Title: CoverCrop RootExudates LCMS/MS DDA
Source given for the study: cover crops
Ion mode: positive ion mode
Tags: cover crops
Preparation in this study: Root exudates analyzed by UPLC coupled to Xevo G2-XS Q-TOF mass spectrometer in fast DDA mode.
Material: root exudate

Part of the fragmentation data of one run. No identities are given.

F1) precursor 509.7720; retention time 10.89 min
peaks = [(103.0556, 6), (103.0637, 2), (105.0705, 100), (106.0711, 10), (106.0763, 3), (196.1375, 3), (205.2018, 2), (217.1178, 3), (218.0964, 2), (237.1036, 2), (252.0849, 3), (277.1676, 2), (300.1983, 2), (344.2325, 2), (385.1645, 3), (385.1805, 14), (391.2061, 3), (408.2374, 3), (409.2318, 2), (423.1813, 3), (465.2278, 5), (469.1933, 3), (469.2382, 2), (478.4657, 2), (489.2747, 2), (502.2700, 2), (509.7777, 6)]

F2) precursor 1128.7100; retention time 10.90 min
peaks = [(117.0916, 10), (131.0841, 10), (133.0856, 44), (175.1018, 10), (177.1115, 26), (253.1631, 11), (327.1805, 22), (329.1917, 11), (339.2010, 15), (373.2265, 10), (430.5212, 14), (477.2710, 32), (509.3655, 10), (566.0947, 12), (891.9839, 12), (907.7795, 10), (1064.8907, 19), (1111.6537, 89), (1112.6685, 100)]

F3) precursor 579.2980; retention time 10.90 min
peaks = [(105.0721, 100), (133.0845, 28), (217.9594, 24), (243.1190, 35), (339.6866, 22), (353.6922, 43), (517.3066, 34)]

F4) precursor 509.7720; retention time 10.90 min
peaks = [(82.0419, 2), (89.0612, 3), (103.0574, 4), (105.0712, 100), (106.0774, 4), (133.0710, 3), (133.0903, 4), (145.0568, 4), (146.0634, 2), (166.1302, 3), (196.8610, 2), (200.0775, 3), (211.1196, 3), (251.1516, 3), (252.0979, 6), (253.1722, 3), (311.1117, 2), (315.1819, 2), (385.1680, 3), (385.1791, 3), (409.1852, 3), (446.3212, 2), (465.2212, 3), (465.2361, 4), (465.3607, 2), (467.2904, 3), (467.8089, 2), (509.7748, 8)]

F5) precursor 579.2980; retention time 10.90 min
peaks = [(155.1025, 93), (265.1138, 54), (281.1261, 34), (353.1948, 41), (362.1836, 42), (366.9739, 38), (372.1033, 41), (507.2797, 100), (507.4650, 61), (527.2787, 31), (530.2366, 35), (551.3030, 46), (564.8345, 36)]

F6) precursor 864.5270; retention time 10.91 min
peaks = [(89.0588, 7), (105.0650, 9), (133.0867, 28), (133.0939, 6), (175.0985, 3), (177.1121, 14), (177.1191, 5), (221.1379, 9), (251.1372, 4), (265.1634, 3), (269.1569, 4), (309.1909, 3), (329.1945, 14), (353.2241, 5), (373.2145, 11), (477.2756, 11), (477.2893, 4), (574.9342, 3), (639.3807, 13), (640.3854, 7), (743.4360, 38), (744.4361, 12), (744.4657, 6), (847.5009, 30), (847.5272, 11), (848.5024, 18), (849.5285, 4), (864.5253, 100)]

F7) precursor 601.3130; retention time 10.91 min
peaks = [(89.0629, 35), (105.0719, 47), (157.1259, 51), (177.1239, 100), (266.1406, 43), (331.1769, 36), (332.1746, 35), (386.1830, 36), (391.6534, 34), (392.0353, 33), (404.2403, 37), (428.1498, 36), (477.1442, 40), (503.7788, 59), (541.2601, 41), (575.3249, 68), (576.3071, 36), (579.6215, 33), (591.1276, 42)]

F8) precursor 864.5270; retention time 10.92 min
peaks = [(89.0554, 4), (89.0620, 8), (105.0725, 6), (133.0870, 22), (177.1078, 9), (177.1154, 15), (221.1357, 3), (221.1464, 5), (225.1268, 5), (251.1430, 3), (265.1670, 4), (269.1564, 3), (327.1796, 3), (329.1946, 22), (371.2047, 3), (477.2827, 9), (478.2913, 6), (521.2989, 3), (639.3768, 11), (743.4189, 13), (743.4426, 23), (744.4418, 15), (837.9536, 3), (847.4929, 27), (847.5266, 7), (848.5048, 16), (849.5091, 3), (864.5276, 100)]

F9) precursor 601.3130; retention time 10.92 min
peaks = [(105.0713, 49), (133.0905, 100), (168.1065, 28), (271.1331, 27), (271.1533, 67), (281.1530, 28), (317.1594, 45), (334.1688, 29), (339.6826, 38), (375.1975, 34), (380.1480, 28), (452.9593, 53), (487.9924, 32), (488.6956, 49), (489.2746, 32), (501.3183, 67), (527.3016, 44), (539.4301, 55), (551.2970, 37), (551.3158, 43), (575.3046, 28), (575.7916, 27), (578.2963, 29), (578.4565, 32), (583.3095, 29), (584.3849, 29)]

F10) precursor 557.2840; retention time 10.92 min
peaks = [(110.0359, 33), (133.0892, 65), (143.0760, 78), (154.0864, 34), (177.1085, 32), (177.1177, 33), (225.1408, 100), (227.1385, 31), (241.1422, 33), (273.1616, 66), (278.1834, 31), (289.1897, 50), (301.2748, 33), (303.1091, 45), (305.1029, 34), (323.2125, 36), (331.6820, 35), (343.2037, 34), (353.1823, 36), (354.0749, 36), (371.2327, 37), (372.2112, 33), (423.1001, 70), (454.3193, 40), (517.3499, 45), (517.3696, 38), (535.3076, 31)]

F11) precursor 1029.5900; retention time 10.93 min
peaks = [(177.1138, 1), (468.8170, 1), (553.2200, 3), (594.2591, 2), (626.4382, 1), (667.3895, 3), (673.2797, 1), (701.1195, 2), (723.3519, 1), (730.8130, 2), (731.0720, 3), (737.1378, 2), (775.6257, 1), (819.2285, 1), (861.2763, 1), (863.9706, 1), (874.4795, 2), (890.1235, 1), (903.1666, 6), (913.5118, 2), (914.5104, 2), (918.2480, 1), (948.2664, 2), (992.0548, 1), (994.1605, 2), (998.2239, 1), (1012.5491, 1), (1029.5769, 100)]

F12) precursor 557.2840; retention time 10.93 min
peaks = [(133.0877, 40), (139.0748, 30), (177.1078, 48), (180.1084, 37), (208.1115, 62), (221.1044, 41), (221.1406, 34), (228.1264, 43), (230.1137, 40), (279.1844, 100), (293.1644, 41), (295.1588, 48), (296.1949, 54), (309.1582, 38), (311.2984, 49), (332.1731, 52), (332.2010, 38), (348.0180, 32), (354.6923, 29), (375.2102, 38), (387.1934, 95), (419.2091, 41), (435.2148, 32), (478.2670, 29), (504.7767, 33), (507.2924, 30), (513.3624, 48), (523.2855, 41)]

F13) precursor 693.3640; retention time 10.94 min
peaks = [(410.1854, 78), (512.7622, 100), (522.9473, 96), (567.4190, 78), (589.3221, 90)]

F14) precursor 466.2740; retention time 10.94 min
peaks = [(123.1194, 2), (124.0338, 1), (131.0724, 2), (133.0830, 2), (149.0494, 1), (223.1049, 1), (241.1165, 2), (244.0781, 3), (249.1049, 1), (253.0765, 1), (308.3687, 1), (320.1947, 1), (339.6797, 2), (354.1855, 2), (385.1783, 100), (385.8517, 1), (422.2273, 2), (425.1021, 1), (447.3356, 1)]

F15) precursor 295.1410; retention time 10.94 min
peaks = [(85.0660, 10), (105.0687, 19), (105.0775, 11), (139.0369, 31), (157.0719, 10), (165.0643, 15), (182.1071, 13), (187.0829, 11), (195.1602, 9), (197.0943, 20), (199.0313, 17), (200.0449, 12), (205.1041, 11), (209.0874, 14), (209.1001, 52), (211.1047, 15), (211.1153, 100), (211.1370, 10), (213.0894, 12), (214.2155, 30), (220.1267, 10), (225.0894, 27), (226.0987, 19), (227.1087, 24), (234.1411, 16), (239.1016, 24), (254.9526, 13), (280.1490, 25)]

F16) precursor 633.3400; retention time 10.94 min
peaks = [(150.0931, 66), (167.1010, 58), (211.1174, 76), (227.0758, 50), (262.1316, 48), (281.1907, 44), (288.2151, 66), (297.1906, 43), (321.1531, 60), (324.1576, 85), (338.1060, 50), (341.1924, 58), (351.1400, 46), (388.1701, 48), (419.2280, 46), (432.2719, 44), (496.2895, 68), (519.9651, 48), (521.3249, 52), (528.2990, 56), (548.3118, 46), (551.3138, 48), (557.3076, 52), (580.4775, 48), (586.2829, 46), (593.0628, 62), (593.2375, 100), (618.3412, 50)]

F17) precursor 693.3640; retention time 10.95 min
peaks = [(201.0259, 33), (295.1727, 33), (410.9689, 29), (532.3343, 32), (565.3240, 100), (594.2793, 40), (594.3224, 31), (603.0029, 53), (671.4105, 32), (679.3657, 44), (681.0539, 31)]

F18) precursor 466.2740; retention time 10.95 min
peaks = [(59.0511, 2), (99.0220, 1), (128.0833, 2), (170.9917, 1), (172.1728, 1), (173.0508, 1), (201.0302, 1), (256.1064, 1), (282.0526, 3), (283.0568, 1), (308.1776, 1), (329.1330, 2), (345.2227, 1), (347.1558, 1), (385.1270, 2), (385.1795, 100), (405.2246, 1), (425.1931, 1), (426.2439, 1), (439.3027, 1)]

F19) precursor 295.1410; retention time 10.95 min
peaks = [(92.0610, 16), (99.1027, 29), (105.0720, 44), (124.0927, 27), (129.0763, 23), (130.1272, 17), (134.0702, 18), (143.0913, 22), (161.0682, 20), (182.1128, 30), (197.1005, 53), (198.1366, 20), (200.0842, 16), (207.1218, 16), (209.0896, 41), (209.1030, 27), (211.1120, 100), (214.2147, 27), (214.2280, 36), (222.1106, 29), (225.1073, 25), (226.1058, 24), (227.1075, 49), (253.1205, 18), (264.1842, 26), (265.0183, 27), (280.1438, 24), (281.1615, 19)]

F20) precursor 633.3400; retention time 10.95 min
peaks = [(81.0700, 53), (89.0556, 41), (89.0688, 41), (117.0889, 41), (211.1170, 41), (281.1874, 85), (296.2125, 44), (315.1857, 51), (319.1846, 47), (321.1584, 83), (321.1954, 41), (323.1503, 44), (341.0718, 83), (353.3897, 44), (357.1691, 53), (387.8235, 41), (403.1599, 47), (410.8297, 61), (449.7190, 42), (450.2052, 47), (459.9028, 100), (474.0877, 56), (506.3027, 44), (532.1320, 54), (590.2952, 41), (593.2615, 47), (615.3424, 47), (617.2993, 56)]

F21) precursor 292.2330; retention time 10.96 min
peaks = [(91.0583, 80), (105.0754, 41), (112.1186, 77), (126.0913, 29), (153.1303, 43), (154.1318, 30), (154.1652, 48), (167.0780, 34), (168.0829, 33), (177.1766, 49), (193.0947, 44), (195.1234, 27), (207.0365, 28), (214.2213, 41), (220.1305, 35), (231.1194, 31), (235.0672, 33), (236.1443, 50), (243.0272, 83), (244.0262, 100), (249.0591, 57), (250.9741, 66), (251.9678, 36), (251.9825, 49), (263.0650, 32), (263.0904, 60), (277.0956, 57), (279.1600, 34)]

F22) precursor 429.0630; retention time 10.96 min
peaks = [(82.9500, 96), (123.1201, 55), (147.1168, 49), (149.1016, 63), (161.1342, 41), (185.1362, 39), (187.1557, 100), (199.1761, 63), (203.1396, 41), (221.0129, 39), (239.1412, 45), (261.0672, 53), (271.1511, 41), (278.1747, 51), (289.2566, 84), (299.0434, 53), (317.1371, 90), (318.1310, 51), (324.1775, 49), (342.0142, 41), (347.0895, 59), (383.1317, 41), (383.1844, 57), (388.2649, 63), (389.2163, 80), (389.3130, 55), (412.3196, 43), (421.2537, 41)]

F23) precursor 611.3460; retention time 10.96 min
peaks = [(75.1017, 11), (105.0742, 8), (133.0920, 11), (224.1171, 9), (241.1229, 9), (253.1273, 14), (266.8688, 9), (267.1893, 12), (278.1938, 14), (295.1859, 27), (297.1885, 100), (298.1900, 8), (301.0729, 8), (309.1577, 9), (327.2114, 11), (331.1968, 10), (338.2038, 15), (356.2847, 13), (357.1625, 10), (383.2019, 9), (412.1929, 9), (429.1967, 12), (446.2332, 11), (453.2511, 16), (472.1263, 10), (489.8003, 8), (570.3807, 10), (611.3542, 47)]

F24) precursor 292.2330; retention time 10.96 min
peaks = [(93.0740, 28), (133.0979, 30), (135.1257, 71), (140.1071, 52), (142.9522, 33), (151.1142, 30), (176.1603, 27), (180.1361, 33), (193.0977, 31), (205.1967, 27), (207.0314, 64), (207.1031, 54), (208.1751, 31), (209.1165, 40), (217.1104, 41), (222.1289, 38), (226.0993, 26), (235.1339, 36), (236.1385, 62), (236.2009, 53), (243.0269, 75), (249.1581, 27), (250.9790, 41), (251.1546, 31), (252.9574, 29), (262.1628, 33), (263.0840, 100), (290.2436, 59)]

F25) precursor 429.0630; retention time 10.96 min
peaks = [(105.0584, 92), (107.0696, 53), (125.0975, 63), (132.0191, 74), (145.0960, 58), (146.1025, 58), (149.0514, 87), (153.1254, 55), (170.1198, 58), (171.0145, 71), (189.0110, 70), (207.0665, 71), (216.1499, 68), (228.1545, 68), (243.1820, 55), (297.1926, 66), (303.2898, 92), (317.1489, 66), (330.2698, 55), (335.1906, 74), (347.2349, 58), (370.2517, 53), (388.2810, 53), (389.1888, 66), (401.2535, 84), (410.2625, 61), (411.2025, 76), (414.2188, 100)]

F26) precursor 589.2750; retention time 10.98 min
peaks = [(105.0683, 1), (175.1333, 3), (194.9324, 2), (211.1106, 100), (212.1129, 7), (212.1219, 3), (217.1065, 1), (274.1312, 2), (279.1788, 3), (287.9062, 2), (293.0871, 2), (293.1111, 5), (297.1786, 8), (297.1955, 10), (298.1973, 4), (301.1835, 1), (311.2511, 1), (374.2354, 2), (385.1783, 2), (424.2935, 2), (446.2271, 1), (447.3201, 1), (505.3239, 2), (510.7539, 1), (541.3152, 1), (544.3231, 2), (555.2890, 1), (560.2415, 1)]

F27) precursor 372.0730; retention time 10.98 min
peaks = [(66.0435, 3), (73.0432, 10), (73.0490, 22), (74.0458, 4), (97.0698, 4), (107.0967, 4), (120.0138, 4), (121.1022, 4), (123.1193, 3), (167.0440, 4), (173.0071, 3), (181.0993, 4), (183.0956, 7), (211.1131, 4), (213.8317, 4), (225.1658, 3), (251.9810, 3), (252.9684, 7), (267.0008, 100), (268.0027, 34), (268.9974, 23), (275.1068, 12), (280.7500, 3), (282.0541, 7), (331.2426, 4), (331.2568, 3), (355.0592, 7), (355.0885, 5)]

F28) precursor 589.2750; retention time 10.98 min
peaks = [(185.0832, 2), (188.1575, 1), (209.0996, 2), (211.1129, 100), (212.1127, 5), (225.1319, 2), (232.1362, 2), (280.1248, 1), (297.1844, 9), (297.2015, 1), (298.1862, 2), (298.2056, 1), (308.2025, 2), (319.1565, 2), (427.3173, 5), (443.1958, 2), (548.2296, 1), (562.3901, 2)]

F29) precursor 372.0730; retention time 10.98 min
peaks = [(73.0493, 18), (75.0437, 9), (91.0541, 5), (95.0828, 5), (107.0760, 8), (110.1085, 8), (113.0960, 5), (129.0667, 6), (145.0995, 6), (155.0794, 5), (167.0901, 6), (172.0730, 5), (203.0354, 6), (222.1255, 6), (224.0680, 6), (239.1785, 5), (244.1776, 10), (244.9645, 5), (266.9994, 100), (267.9914, 7), (268.0038, 14), (268.9993, 26), (301.0427, 7), (310.0243, 5), (315.1636, 6), (332.1880, 7), (355.0830, 10), (356.1379, 9)]

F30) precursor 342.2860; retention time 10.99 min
peaks = [(93.0662, 33), (109.1075, 74), (123.1178, 33), (133.1010, 34), (135.1073, 43), (139.1476, 34), (146.0929, 31), (155.0853, 31), (161.0961, 31), (172.0269, 34), (173.1230, 47), (181.0950, 31), (181.1061, 47), (185.1298, 31), (191.0088, 50), (217.1770, 38), (239.0343, 34), (243.1234, 31), (254.1150, 31), (262.1972, 40), (297.2677, 90), (301.0776, 57), (301.0993, 100), (301.2671, 47), (302.0742, 34), (302.2365, 71), (313.1810, 34), (326.2162, 95)]

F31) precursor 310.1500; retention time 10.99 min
peaks = [(135.0468, 11), (161.1012, 12), (171.0808, 40), (175.0681, 19), (175.0783, 29), (185.0945, 17), (189.0919, 77), (197.1011, 14), (198.1039, 22), (220.1271, 17), (224.1071, 78), (225.0911, 18), (225.1106, 14), (227.1101, 30), (234.1387, 15), (236.1084, 35), (242.1193, 15), (250.1217, 16), (260.1202, 11), (264.1753, 33), (265.1627, 44), (266.1582, 11), (275.1450, 19), (277.1501, 31), (283.1718, 31), (292.1718, 100), (293.1625, 27), (293.1782, 24)]

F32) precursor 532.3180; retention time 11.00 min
peaks = [(281.1894, 37), (333.1366, 26), (333.1502, 44), (334.1515, 34), (335.1671, 31), (336.1227, 22), (336.1359, 25), (378.1634, 24), (407.2199, 35), (418.9108, 36), (463.2652, 100), (463.2860, 29)]

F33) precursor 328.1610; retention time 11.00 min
peaks = [(129.0745, 11), (143.0833, 13), (169.1038, 11), (169.1104, 21), (171.0808, 38), (171.1156, 13), (175.0765, 36), (181.0902, 11), (189.0938, 65), (196.1129, 14), (198.1091, 17), (212.1189, 14), (224.1064, 100), (225.1102, 21), (227.1100, 23), (234.1402, 15), (235.1155, 11), (236.1123, 41), (242.1116, 13), (242.1221, 14), (250.1212, 16), (250.1336, 16), (251.1408, 16), (264.1676, 11), (265.1553, 19), (292.1645, 14), (311.1898, 16), (312.1801, 11)]

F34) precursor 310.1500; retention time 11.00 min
peaks = [(171.0827, 64), (172.0835, 13), (175.0764, 24), (185.0946, 19), (189.0885, 39), (189.1001, 22), (197.0966, 13), (198.1075, 27), (199.1097, 12), (207.1135, 11), (224.1078, 100), (225.0915, 16), (227.1051, 21), (227.1151, 15), (234.1400, 11), (236.1063, 34), (242.1191, 33), (250.1258, 35), (264.1766, 45), (265.1608, 31), (266.1595, 11), (275.1457, 34), (277.1428, 21), (283.1654, 10), (283.1797, 12), (292.1718, 89), (293.1532, 11), (293.1678, 21)]

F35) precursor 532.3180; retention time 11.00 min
peaks = [(311.1624, 32), (323.1108, 19), (333.1472, 48), (463.2715, 100)]

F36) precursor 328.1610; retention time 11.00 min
peaks = [(100.0741, 16), (128.0612, 22), (131.0818, 15), (141.0715, 13), (143.0865, 13), (156.0906, 15), (171.0800, 45), (175.0782, 53), (179.0885, 16), (181.0935, 15), (182.1021, 14), (184.0892, 15), (185.0987, 24), (189.0891, 34), (197.0959, 15), (198.1101, 28), (208.1190, 18), (219.1201, 17), (224.1061, 100), (225.1090, 24), (227.1018, 21), (227.1128, 20), (236.1115, 70), (242.1183, 14), (250.1242, 19), (250.1400, 29), (265.1616, 39), (311.1890, 21)]

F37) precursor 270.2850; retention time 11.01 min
peaks = [(57.0723, 38), (69.0676, 30), (71.0851, 30), (85.0301, 45), (130.1188, 31), (133.0195, 38), (147.0771, 31), (158.1083, 55), (169.0972, 58), (171.0878, 80), (171.1017, 30), (173.1433, 55), (174.9861, 32), (175.1155, 32), (185.1265, 32), (187.1131, 84), (199.1468, 30), (200.1118, 34), (210.1018, 30), (211.1306, 47), (212.1195, 74), (214.1245, 30), (225.1370, 100), (228.2379, 41), (241.1019, 28), (254.1446, 39), (255.1198, 30), (256.1109, 70)]

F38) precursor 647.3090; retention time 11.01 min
peaks = [(117.0910, 8), (179.1216, 7), (211.1127, 7), (222.1610, 9), (233.1792, 8), (285.1892, 9), (295.1665, 11), (313.2215, 7), (323.0695, 6), (335.1290, 10), (349.1834, 6), (353.1557, 100), (353.1693, 34), (363.2160, 7), (393.3241, 18), (393.3523, 7), (435.1544, 8), (487.3253, 7), (492.4169, 6), (511.3222, 6), (513.2434, 6), (533.2356, 11), (543.2684, 7), (589.3054, 7), (594.3605, 11), (601.3078, 9), (608.3387, 10), (632.0281, 7)]

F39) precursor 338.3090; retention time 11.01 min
peaks = [(69.0711, 36), (93.0737, 26), (94.0625, 26), (95.0844, 47), (97.0986, 27), (97.1060, 27), (111.0874, 47), (121.0642, 32), (140.1105, 36), (146.0993, 30), (165.0294, 47), (169.0704, 27), (177.1691, 40), (185.0672, 32), (197.0332, 31), (211.0569, 84), (224.1452, 62), (226.1084, 30), (251.0897, 100), (254.1323, 44), (266.2595, 39), (268.1362, 32), (278.1963, 82), (281.0590, 57), (308.1551, 27), (322.1340, 64), (322.1666, 72), (322.1897, 51)]

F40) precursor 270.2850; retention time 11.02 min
peaks = [(97.0628, 32), (115.0553, 27), (115.9644, 36), (119.0907, 29), (147.1119, 32), (157.1015, 23), (158.1026, 41), (169.0997, 29), (171.1210, 57), (173.0947, 21), (175.1126, 23), (183.1159, 31), (183.1256, 49), (184.1271, 44), (185.1278, 54), (187.1336, 43), (188.0254, 21), (188.0396, 34), (193.0891, 24), (198.1244, 23), (200.0887, 88), (200.1554, 23), (209.1305, 26), (213.1225, 100), (215.0957, 44), (231.1218, 22), (237.1346, 29), (240.1085, 24)]

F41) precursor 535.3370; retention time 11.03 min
peaks = [(91.0512, 32), (112.1215, 77), (117.0925, 76), (117.0991, 97), (118.0951, 32), (146.0923, 45), (177.1507, 29), (223.1227, 51), (223.1369, 73), (235.0406, 35), (237.1266, 61), (255.2310, 29), (333.0535, 44), (336.1597, 55), (339.1915, 37), (353.2865, 44), (373.1516, 88), (374.1454, 100), (385.1836, 37), (389.2183, 35), (404.8609, 49), (413.8152, 59), (413.8311, 32), (432.2170, 40), (449.2501, 31), (494.3216, 32), (503.3143, 36), (507.5775, 51)]

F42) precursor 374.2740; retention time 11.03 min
peaks = [(73.0472, 27), (74.0454, 4), (82.0725, 4), (120.0849, 6), (137.0923, 3), (149.1245, 4), (167.0704, 3), (173.1340, 5), (208.1658, 4), (231.0243, 3), (241.0774, 5), (247.1350, 3), (250.1821, 6), (250.9740, 4), (267.0028, 49), (267.0344, 6), (267.9980, 100), (268.0283, 19), (268.9955, 54), (269.0102, 11), (275.1128, 4), (282.0630, 4), (285.1626, 6), (287.0077, 6), (325.0128, 4), (333.1400, 4), (357.0760, 22), (374.2692, 4)]

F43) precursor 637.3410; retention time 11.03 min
peaks = [(115.0768, 3), (147.1096, 4), (173.1029, 2), (223.1109, 2), (239.8610, 3), (279.1779, 4), (310.1534, 3), (313.1916, 3), (322.1576, 2), (325.1195, 6), (341.1738, 3), (348.2573, 2), (359.1885, 10), (385.1710, 2), (402.1730, 3), (414.1600, 2), (473.2315, 2), (477.9034, 4), (480.3162, 3), (502.8880, 3), (547.3360, 4), (548.2571, 3), (576.6400, 3), (580.3345, 3), (601.4999, 2), (617.2869, 3), (621.3453, 2), (637.3503, 100)]

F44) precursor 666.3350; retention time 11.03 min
peaks = [(101.0613, 38), (105.0304, 42), (133.0900, 43), (157.0966, 37), (189.0930, 46), (193.0154, 38), (199.1279, 49), (211.1049, 48), (214.2137, 43), (223.1137, 55), (223.8805, 37), (273.1476, 37), (307.7452, 88), (336.1726, 49), (341.0001, 42), (363.1842, 51), (369.1609, 45), (369.1795, 96), (398.1878, 38), (437.2317, 43), (473.2437, 51), (592.8067, 38), (595.3906, 49), (595.4170, 40), (621.3353, 57), (625.3578, 100), (625.3932, 57), (651.3837, 43)]

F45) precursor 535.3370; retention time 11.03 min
peaks = [(59.0447, 71), (59.0571, 53), (73.0291, 39), (117.0906, 100), (156.0683, 42), (171.1070, 43), (175.1395, 46), (181.1147, 39), (185.1381, 47), (191.1313, 42), (193.1336, 78), (211.1169, 65), (235.0565, 36), (256.2669, 97), (299.1618, 51), (307.1913, 46), (307.2611, 61), (313.1351, 47), (315.1839, 57), (341.0217, 39), (411.1661, 46), (422.2184, 46), (435.3112, 40), (454.2067, 50), (454.2349, 36), (474.3611, 53), (477.3904, 38), (495.3385, 71)]

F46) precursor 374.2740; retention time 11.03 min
peaks = [(73.0473, 12), (74.0495, 7), (75.0427, 3), (133.0123, 3), (156.1454, 3), (161.0468, 4), (221.1410, 4), (227.1829, 3), (234.1407, 3), (238.9680, 3), (243.0904, 3), (250.1058, 2), (250.1213, 3), (257.0627, 3), (264.1073, 3), (264.1688, 3), (267.0016, 49), (268.0014, 100), (268.9964, 58), (270.9749, 3), (274.0996, 2), (286.0052, 3), (302.1753, 6), (341.0450, 2), (356.0765, 18), (356.0920, 8), (357.0636, 12), (357.0801, 8)]

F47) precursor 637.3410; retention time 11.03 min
peaks = [(89.0630, 13), (157.1307, 4), (166.0885, 3), (173.0210, 3), (179.1113, 3), (215.1366, 14), (218.1946, 4), (227.1171, 4), (243.1418, 4), (269.1784, 3), (277.9660, 5), (279.1780, 25), (281.2005, 3), (289.1851, 6), (289.2171, 5), (299.1406, 4), (336.1526, 4), (353.1708, 6), (359.1746, 6), (367.1611, 9), (471.9856, 4), (534.2724, 8), (558.3182, 4), (569.3394, 4), (602.2931, 5), (619.4052, 6), (620.4083, 7), (637.3475, 100)]

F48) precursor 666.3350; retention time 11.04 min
peaks = [(117.1028, 100), (222.1976, 40), (245.1599, 34), (255.1228, 36), (265.1993, 28), (279.2304, 26), (295.1686, 27), (299.1687, 26), (312.1269, 39), (319.1248, 36), (353.1801, 57), (367.0890, 26), (369.1068, 27), (371.1158, 27), (371.1781, 26), (371.2588, 48), (389.3265, 37), (411.2590, 74), (421.1273, 34), (444.2014, 63), (498.3365, 53), (538.1155, 36), (603.4242, 29), (620.3092, 33), (620.3589, 50), (623.4155, 26), (626.3528, 41), (661.4782, 28)]

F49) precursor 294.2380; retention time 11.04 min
peaks = [(81.0640, 27), (105.0718, 43), (109.1038, 25), (134.0715, 30), (146.0776, 31), (168.0988, 27), (170.0764, 28), (185.0957, 41), (194.1514, 31), (201.0471, 28), (206.1089, 28), (208.1120, 35), (209.1109, 40), (210.1005, 58), (210.2004, 36), (211.1192, 83), (225.0842, 37), (225.0959, 100), (226.0900, 27), (236.2014, 43), (239.1078, 51), (247.1146, 37), (249.1271, 37), (250.2188, 39), (252.9763, 32), (265.0830, 38), (280.1429, 32), (280.1604, 26)]

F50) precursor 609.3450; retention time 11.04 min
peaks = [(101.0623, 45), (117.0886, 53), (173.1359, 52), (187.0891, 87), (189.0964, 40), (211.1137, 63), (265.1714, 42), (280.1783, 40), (283.2679, 57), (288.1599, 40), (295.1729, 95), (301.2152, 58), (313.1903, 47), (315.1089, 38), (337.1754, 42), (369.1968, 70), (384.3226, 43), (385.2151, 38), (387.2102, 42), (449.7564, 95), (477.3442, 53), (525.3125, 100), (569.3364, 56), (579.3443, 42), (581.3757, 43), (591.3721, 50), (599.8213, 40), (605.4114, 55)]

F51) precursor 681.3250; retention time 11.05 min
peaks = [(177.1151, 6), (211.1139, 13), (215.1450, 7), (240.1088, 9), (241.1743, 6), (243.0901, 6), (313.1834, 7), (323.1705, 6), (353.1713, 7), (368.7207, 7), (369.1720, 6), (383.1368, 6), (385.1838, 8), (426.7921, 9), (481.3145, 6), (515.7983, 6), (522.7663, 7), (565.2307, 7), (599.4042, 15), (623.2903, 11), (629.3845, 8), (636.4206, 6), (641.3358, 13), (642.4921, 7), (650.3835, 8), (658.4067, 9), (658.9191, 7), (681.3335, 100)]
